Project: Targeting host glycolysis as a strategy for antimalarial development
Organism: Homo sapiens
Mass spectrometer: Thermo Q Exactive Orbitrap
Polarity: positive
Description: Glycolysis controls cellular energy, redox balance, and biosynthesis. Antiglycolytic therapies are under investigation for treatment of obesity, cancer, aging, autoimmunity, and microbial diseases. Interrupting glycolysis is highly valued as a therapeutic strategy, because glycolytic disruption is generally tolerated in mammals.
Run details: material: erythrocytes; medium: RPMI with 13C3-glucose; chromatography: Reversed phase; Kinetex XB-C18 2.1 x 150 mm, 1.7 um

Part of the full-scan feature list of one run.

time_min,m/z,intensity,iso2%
1.17,344.149,8.6e5,-
1.17,358.164,8.5e5,-
1.17,148.074,7.2e5,-
1.17,348.111,7.2e5,-
1.17,237.091,6.9e5,-
1.17,496.178,5.8e5,-
1.17,116.035,4.9e5,-
1.17,87.045,3.7e5,-
1.18,120.066,9.4e6,-
1.18,129.066,8.7e6,-
1.18,74.061,8.4e6,-
1.18,176.103,3.7e6,-
1.18,159.077,3.4e6,-
1.18,102.056,2.8e6,-
1.18,444.161,2.1e6,-
1.18,441.152,1.8e6,-
1.18,83.061,1.5e6,-
1.18,86.061,1.2e6,-
1.18,138.054,1.0e6,-
1.18,472.081,8.8e5,-
1.18,279.159,6.3e5,-
1.18,101.060,5.8e5,-
1.18,166.053,5.5e5,-
1.18,115.076,5.5e5,-
1.18,199.169,5.0e5,-
1.18,102.092,4.2e5,-
1.18,113.071,3.8e5,-
1.18,143.082,3.8e5,-
1.19,132.077,2.6e8,-
1.19,118.087,1.5e8,-
1.19,206.063,3.7e7,-
1.19,203.053,3.4e7,-
1.19,156.042,1.3e7,-
1.19,140.068,1.2e7,-
1.19,133.080,1.1e7,-
1.19,222.037,9.8e6,-
1.19,219.027,8.4e6,-
1.19,133.074,2.9e6,-
1.19,249.156,2.3e6,-
1.19,126.022,2.2e6,-
1.19,149.023,2.0e6,-
1.19,257.147,1.7e6,-
1.19,170.033,1.4e6,-
1.19,320.598,1.4e6,-
1.19,85.029,1.2e6,-
1.19,104.071,1.0e6,-
1.19,154.059,9.6e5,-
1.19,244.079,8.9e5,-
1.19,114.055,8.4e5,-
1.19,420.065,8.3e5,-
1.19,297.013,8.1e5,-
1.19,475.091,7.5e5,-
1.19,191.103,6.3e5,-
1.19,148.004,6.2e5,-
1.19,201.549,6.2e5,-
1.19,80.050,5.5e5,-
1.19,111.117,5.0e5,-
1.19,149.060,4.6e5,-
1.19,127.087,4.4e5,-
1.19,135.102,4.1e5,-
1.19,128.071,4.0e5,-
1.19,236.992,3.8e5,-
1.20,81.018,1.0e8,-
1.20,116.071,8.1e7,-
1.20,70.066,5.7e6,-
1.20,122.027,2.6e6,-
1.20,354.169,1.2e6,-
1.20,260.053,8.9e5,-
1.20,176.128,4.6e5,-
1.21,204.123,4.7e7,-
1.21,123.056,4.3e7,-
1.21,182.081,3.2e7,3
1.21,150.058,2.4e7,5
1.21,79.019,1.8e7,-
1.21,160.133,1.7e7,-
1.21,144.102,1.7e7,-
1.21,241.155,1.6e7,-
1.21,136.076,1.3e7,-
1.21,192.160,1.2e7,-
1.21,229.155,8.8e6,-
1.21,218.139,8.7e6,-
1.21,165.055,7.1e6,-
1.21,230.096,6.3e6,-
1.21,133.032,6.0e6,-
1.21,123.044,5.7e6,-
1.21,249.243,5.0e6,-
1.21,375.224,4.8e6,-
1.21,79.018,4.1e6,-
1.21,249.494,2.9e6,-
1.21,205.118,2.7e6,-
1.21,134.027,2.6e6,-
1.21,147.044,2.6e6,-
1.21,153.139,2.6e6,-
1.21,262.128,2.5e6,-
1.21,186.113,2.4e6,-
1.21,285.610,2.1e6,-
1.21,119.050,1.9e6,-
1.21,174.149,1.6e6,-
1.21,214.141,1.5e6,-
1.21,188.128,1.5e6,-
1.21,219.134,1.5e6,-
1.21,246.145,1.2e6,-
1.21,246.091,1.2e6,-
1.21,194.118,1.2e6,-
1.21,175.108,1.1e6,-
1.21,189.123,1.1e6,-
1.21,468.195,1.1e6,-
1.21,420.180,1.1e6,-
1.21,247.129,1.1e6,-
1.21,172.133,1.0e6,-
1.21,186.106,9.8e5,-
1.21,261.144,8.2e5,-
1.21,331.988,7.4e5,-
1.21,142.029,7.4e5,-
1.21,224.128,6.7e5,-
1.21,187.108,6.3e5,-
1.22,132.102,2.4e8,-
1.22,86.097,7.4e7,-
1.22,79.018,1.0e7,-
1.22,116.977,8.9e6,-
1.22,144.988,8.5e6,-
1.22,179.017,7.8e6,-
1.22,210.116,5.4e6,-
1.22,103.000,4.6e6,-
1.22,120.048,3.1e6,-
1.22,366.012,3.0e6,-
1.22,102.007,2.1e6,-
1.22,104.053,2.0e6,-
1.22,319.304,1.2e6,-
1.22,508.357,1.1e6,-
1.22,102.003,9.3e5,-
1.22,133.099,8.5e5,-
1.22,445.012,7.2e5,-
1.22,181.013,6.7e5,-
1.22,233.150,6.7e5,-
1.22,118.976,6.6e5,-
1.22,69.071,6.5e5,-
1.23,166.086,1.4e7,-
1.23,120.081,1.3e7,-
1.23,414.215,1.1e7,-
1.23,79.017,3.7e6,-
1.23,439.414,2.0e6,-
1.23,157.028,1.7e6,-
1.23,386.159,7.9e5,-
1.23,444.612,6.9e5,-
1.23,779.608,6.5e5,-
1.23,157.026,5.3e5,-
1.24,398.241,5.9e6,-
1.24,439.213,2.6e6,-
1.24,439.614,1.1e6,-
1.24,714.643,7.0e5,-
1.24,161.027,7.0e5,-
1.24,217.105,4.6e5,-
1.26,366.179,4.8e6,-
1.26,366.346,3.1e6,-
1.26,789.467,2.9e6,-
1.26,146.986,2.0e6,-
1.26,129.013,8.9e5,-
1.26,614.358,8.3e5,-
1.27,79.020,2.8e7,-
1.27,376.259,1.5e7,3
1.27,188.071,1.1e7,-
1.27,134.045,8.2e6,-
1.27,205.097,5.4e6,-
1.27,158.035,3.7e6,-
1.27,300.278,3.1e6,-
1.27,415.219,2.6e6,-
1.27,773.493,2.2e6,20
1.27,439.012,2.2e6,-
1.27,138.018,1.0e6,-
1.27,83.017,1.0e6,-
1.27,285.100,9.6e5,-
1.27,416.213,7.4e5,-
1.28,81.018,1.9e8,-
1.28,247.144,4.3e6,-
1.28,146.060,7.2e5,-
1.28,240.556,6.7e5,-
1.28,83.022,6.5e5,-
1.28,176.989,4.8e5,-
1.28,144.081,4.7e5,-
1.28,261.110,4.6e5,-
1.29,157.035,2.2e8,10
1.29,269.968,2.0e6,-
1.29,193.961,1.2e6,-
1.29,315.006,9.0e5,-
1.29,299.978,5.2e5,-
1.29,791.470,4.9e5,-
1.29,768.537,3.8e5,-
1.30,393.286,6.7e6,-
1.30,390.010,4.1e6,6
1.30,393.020,3.8e6,-
1.30,271.974,2.0e6,-
1.30,189.531,1.4e6,-
1.30,191.954,1.3e6,-
1.30,188.027,1.0e6,-
1.30,370.031,8.1e5,-
1.30,311.996,6.6e5,-
1.30,192.962,5.3e5,-
1.30,194.962,5.2e5,-
1.32,79.022,4.4e9,5
1.32,148.060,3.6e7,-
1.32,157.042,1.6e6,-
1.32,523.312,1.1e6,-
1.32,421.317,9.5e5,-
1.32,177.007,9.5e5,-
1.32,509.297,9.4e5,-
1.32,159.040,8.9e5,-
1.32,246.614,7.9e5,-
1.32,168.020,6.8e5,-
1.32,254.600,6.0e5,-
1.32,213.142,5.4e5,-
1.32,255.101,4.2e5,-
1.33,80.025,9.9e7,-
1.33,80.021,3.7e7,-
1.33,137.002,2.1e7,-
1.33,176.009,4.2e6,-
1.33,138.000,3.0e6,-
1.33,166.501,1.7e6,-
1.33,65.994,1.4e6,-
1.33,167.499,1.0e6,-
1.33,129.490,5.9e5,-
1.33,146.509,4.0e5,-
1.34,146.986,3.8e6,-
1.34,160.497,2.9e6,-
1.34,157.515,2.4e6,-
1.34,137.504,1.4e6,-
1.34,97.995,1.2e6,-
1.34,140.010,5.6e5,-
1.35,183.995,9.8e5,-
1.35,127.979,7.0e5,-
1.35,166.489,5.6e5,-
1.35,112.051,5.5e5,-
1.35,252.108,5.2e5,-
1.35,130.159,4.8e5,-
1.35,219.010,4.7e5,-
1.35,163.039,4.5e5,-
1.36,79.022,4.3e9,-
1.36,81.018,2.2e8,-
1.36,144.988,8.4e7,-
1.36,256.960,3.8e7,7
1.36,134.045,3.7e7,-
1.36,150.951,1.3e7,-
1.36,145.986,9.9e6,-
1.36,145.988,8.2e6,-
1.36,178.946,7.8e6,-
1.36,246.931,7.3e6,-
1.36,88.040,5.7e6,-
1.36,143.990,4.8e6,-
1.36,209.964,4.5e6,-
1.36,145.490,4.4e6,-
1.36,228.965,3.8e6,-
1.36,116.035,3.3e6,-
1.36,105.981,3.1e6,-
1.36,191.977,2.8e6,-
1.36,165.501,2.8e6,-
1.36,248.928,2.7e6,-
1.36,254.964,2.6e6,-
1.36,144.489,2.6e6,-
1.36,184.995,2.6e6,-
1.36,213.963,2.6e6,-
1.36,126.494,2.4e6,-
1.36,260.956,2.2e6,-
1.36,134.956,2.2e6,-
1.36,164.967,2.1e6,-
1.36,225.030,2.1e6,-
1.36,145.487,2.1e6,-
1.36,154.993,1.9e6,-
1.36,74.025,1.8e6,-
1.36,265.978,1.8e6,-
1.36,168.962,1.6e6,-
1.36,167.954,1.6e6,-
1.36,185.993,1.5e6,-
1.36,137.476,1.4e6,-
1.36,157.029,1.2e6,-
1.36,255.963,1.1e6,-
1.36,78.014,1.1e6,-
1.36,114.986,1.0e6,-
1.36,176.975,9.3e5,-
1.36,168.485,9.0e5,-
1.36,146.487,8.8e5,-
1.36,148.956,7.9e5,-
1.36,147.984,7.5e5,-
1.36,134.920,7.3e5,-
1.36,148.992,7.2e5,-
1.36,138.998,7.1e5,-
1.36,210.954,6.8e5,-
1.36,154.990,6.6e5,-
1.36,153.959,6.5e5,-
1.36,182.977,6.5e5,-
1.36,293.025,6.5e5,-
1.36,181.969,6.3e5,-
1.36,242.983,6.0e5,-
1.36,277.906,6.0e5,-
1.36,137.501,5.8e5,-
1.36,146.490,5.3e5,-
1.36,141.959,5.0e5,-
1.36,152.947,5.0e5,-
1.36,161.495,4.9e5,-
1.36,343.992,4.5e5,-
1.36,232.961,4.5e5,-
1.36,128.933,3.9e5,-
1.36,175.983,3.8e5,-
1.37,167.487,6.9e6,-
1.37,287.978,6.5e6,10
1.37,240.987,5.6e6,-
1.37,146.007,4.6e6,-
1.37,153.489,4.0e6,-
1.37,342.984,1.6e6,-
1.37,473.119,1.6e6,-
1.37,427.095,1.6e6,-
1.37,155.991,1.3e6,-
1.37,215.958,1.2e6,-
1.37,147.005,8.4e5,-
1.37,230.960,8.2e5,-
1.37,225.010,6.7e5,-
1.37,212.059,6.4e5,-
1.37,328.019,6.2e5,-
1.37,197.947,6.0e5,-
1.37,212.955,5.3e5,-
1.37,199.980,4.6e5,-
1.37,176.510,4.1e5,-
1.38,154.487,1.1e6,-
1.38,186.943,8.3e5,-
1.38,264.968,5.5e5,-
1.38,136.972,5.1e5,-
1.38,250.006,4.4e5,-
1.38,227.957,4.2e5,-
1.39,259.983,1.4e6,-
1.39,319.001,7.6e5,-
1.39,230.966,5.0e5,-
1.39,226.030,4.8e5,-
1.39,182.944,4.3e5,-
1.39,167.988,3.8e5,-
1.40,204.000,4.6e5,-
1.40,79.053,4.0e5,-
1.41,79.030,1.9e6,-
1.41,79.036,9.9e5,-
1.41,79.005,9.1e5,-
1.41,118.508,7.7e5,-
1.41,180.984,6.5e5,-
1.41,127.513,5.0e5,-
1.41,285.983,3.9e5,-
1.42,113.108,3.0e6,-
1.42,79.029,2.7e6,-
1.42,275.958,1.4e6,-
1.42,172.977,1.0e6,-
1.42,144.491,8.4e5,-
1.43,273.962,9.5e6,-
1.43,301.957,4.7e6,-
1.43,146.986,3.6e6,-
1.43,162.974,1.9e6,-
1.43,107.000,1.5e6,-
1.43,237.960,6.4e5,-
1.43,259.939,6.1e5,-
1.43,208.980,4.6e5,-
1.43,217.014,4.0e5,-
1.43,74.097,3.8e5,-
1.44,195.949,5.4e6,5
1.44,258.961,3.0e6,-
1.44,141.959,1.5e6,-
1.44,219.973,1.4e6,-
1.44,203.452,1.0e6,-
1.44,79.036,7.8e5,-
1.44,108.001,7.1e5,-
1.44,373.887,6.7e5,-
1.44,247.963,6.2e5,-
1.44,117.006,5.4e5,-
1.44,98.513,5.1e5,-
1.44,303.953,4.7e5,-
1.44,180.942,4.6e5,-
1.44,180.946,4.6e5,-
1.44,236.974,3.9e5,-
1.44,154.947,3.9e5,-
1.44,182.985,3.8e5,-
1.45,245.968,4.0e6,-
1.45,113.964,3.0e6,-
1.45,149.023,2.2e6,-
1.45,196.957,1.8e6,-
1.45,185.964,1.3e6,-
1.45,152.951,9.3e5,-
1.45,116.006,9.3e5,-
1.45,117.103,7.9e5,-
1.45,297.963,6.7e5,-
1.45,271.967,6.2e5,-
1.45,159.969,5.7e5,-
1.45,131.974,4.8e5,-
1.46,88.077,1.7e6,-
1.46,76.076,1.0e6,-
1.46,85.077,8.9e5,-
1.46,101.072,8.8e5,-
1.46,76.040,8.6e5,-
1.46,328.998,4.5e5,-
1.48,273.950,4.3e5,-
1.48,274.965,4.1e5,-
1.48,212.934,4.1e5,-
1.49,79.022,3.0e9,-
1.49,81.018,1.4e8,-
1.49,308.931,3.9e5,-
1.54,149.023,4.5e6,-
1.54,150.058,1.5e6,-
